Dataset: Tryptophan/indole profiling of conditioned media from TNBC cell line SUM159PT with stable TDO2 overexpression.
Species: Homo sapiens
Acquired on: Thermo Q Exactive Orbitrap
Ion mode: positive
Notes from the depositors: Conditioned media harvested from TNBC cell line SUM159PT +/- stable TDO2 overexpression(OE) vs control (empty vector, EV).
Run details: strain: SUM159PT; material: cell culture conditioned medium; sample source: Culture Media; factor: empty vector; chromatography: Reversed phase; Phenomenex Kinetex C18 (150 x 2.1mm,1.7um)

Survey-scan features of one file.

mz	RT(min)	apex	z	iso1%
257.099	1.72	2.7e5	-	-
608.384	1.72	2.6e5	-	-
276.126	1.72	2.5e5	-	-
233.183	1.72	2.2e5	-	-
94.545	1.72	1.8e5	-	-
124.087	1.72	1.6e5	-	-
144.102	1.72	1.5e5	-	-
173.081	1.72	1.2e5	-	-
111.541	1.72	9.7e4	-	-
155.070	1.72	8.8e4	-	-
181.988	1.72	5.9e4	-	-
89.507	1.72	5.3e5	-	-
155.118	1.72	5.2e5	-	-
395.215	1.72	4.4e5	-	-
115.088	1.72	4.1e5	-	-
156.081	1.72	3.8e5	-	-
159.083	1.72	3.3e5	-	-
112.519	1.72	3.1e5	-	-
186.981	1.72	2.5e5	-	-
357.285	1.72	1.8e5	-	-
112.518	1.72	1.4e5	-	-
357.236	1.72	1.4e5	-	-
118.032	1.72	1.4e5	-	-
97.065	1.72	1.1e5	-	-
73.532	1.72	1.1e5	-	-
141.091	1.72	1.1e5	-	-
213.147	1.72	9.4e4	-	-
69.045	1.72	9.2e4	-	-
125.038	1.72	8.3e4	-	-
127.075	1.72	8.2e4	-	-
151.075	1.72	7.0e4	-	-
201.232	1.72	6.9e4	-	-
138.995	1.72	6.4e4	-	-
125.060	1.72	6.0e4	-	-
109.101	1.72	5.0e4	-	-
119.014	1.72	4.5e4	-	-
193.143	1.73	3.4e5	-	-
268.190	1.73	3.0e5	-	-
231.122	1.73	2.9e5	-	-
588.408	1.73	2.0e5	1	35
